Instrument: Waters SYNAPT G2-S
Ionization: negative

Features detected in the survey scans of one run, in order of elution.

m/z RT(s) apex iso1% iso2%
246.098 70 5.7e2 - -
228.052 70 4.8e2 - -
196.986 70 4.8e2 - -
223.028 70 3.8e2 - -
206.997 71 5.4e3 - -
200.056 71 3.7e3 - -
234.044 71 1.4e3 - -
222.043 71 1.2e3 - -
197.045 71 8.8e2 - -
337.078 71 8.0e2 - -
395.111 71 6.4e2 - -
497.116 71 6.2e2 - -
365.157 71 5.5e2 - -
288.109 71 5.3e2 - -
152.035 71 4.1e2 - -
203.020 71 3.8e2 - -
216.088 71 3.8e2 - -
179.002 71 3.6e2 - -
275.076 71 3.4e2 - -
267.109 72 5.7e3 - -
222.992 72 5.5e3 - -
218.067 72 4.2e3 - -
402.996 72 2.3e3 - -
418.970 72 2.0e3 - -
101.024 72 1.6e3 - -
227.104 72 1.5e3 - -
156.066 72 1.2e3 - -
254.067 72 7.6e2 - -
209.025 72 5.3e2 - -
323.092 72 4.9e2 - -
335.044 72 4.6e2 - -
323.039 72 4.6e2 - -
289.057 73 5.6e3 - -
493.085 73 4.6e3 25 -
301.056 73 4.1e3 - -
403.100 73 3.0e3 - -
170.046 73 2.9e3 - -
622.191 73 1.5e3 - -
146.082 73 1.2e3 - -
279.018 73 1.0e3 - -
126.056 73 7.1e2 - -
304.104 73 6.8e2 - -
363.090 73 5.9e2 - -
121.029 73 4.8e2 - -
336.075 73 4.7e2 - -
261.055 73 4.5e2 - -
531.039 73 4.1e2 - -
308.081 74 3.6e3 - -
162.023 74 3.5e3 7 -
165.021 74 1.7e3 - -
172.061 74 1.7e3 - -
252.030 74 1.2e3 - -
472.070 74 1.1e3 - -
230.067 74 1.0e3 - -
389.110 74 6.8e2 - -
322.112 74 5.2e2 - -
511.126 74 5.0e2 - -
532.038 74 4.9e2 - -
320.936 75 4.1e3 - -
148.973 75 3.2e3 - -
277.003 75 3.0e3 - -
167.035 75 2.4e3 - -
184.062 75 2.3e3 - -
217.989 75 2.0e3 - -
226.988 75 9.8e2 - -
362.052 75 5.8e2 - -
202.966 75 5.7e2 - -
136.040 75 5.7e2 - -
373.114 75 5.3e2 - -
199.073 75 3.9e2 - -
336.910 76 3.2e3 12 -
139.040 76 1.3e3 - -
614.243 76 1.1e3 - -
519.099 76 8.5e2 - -
343.067 76 6.8e2 - -
109.029 76 6.0e2 - -
123.008 76 5.5e2 - -
476.078 76 4.1e2 - -
140.072 76 3.5e2 - -
303.030 77 1.7e3 - -
281.028 77 1.7e3 - -
202.072 77 1.6e3 - -
243.099 77 1.1e3 - -
298.953 77 9.2e2 - -
124.016 77 9.2e2 - -
313.055 77 7.1e2 - -
308.099 77 7.1e2 - -
158.925 77 5.7e2 - -
158.082 77 5.0e2 - -
262.003 77 4.7e2 - -
322.934 77 4.1e2 - -
258.992 79 3.3e3 - -
231.992 79 2.0e3 - -
369.008 79 1.1e3 - -
130.087 79 1.1e3 - -
306.063 79 8.2e2 - -
406.962 79 5.5e2 - -
321.939 79 3.4e2 - -
250.039 80 3.0e3 - -
383.120 80 2.5e3 - -
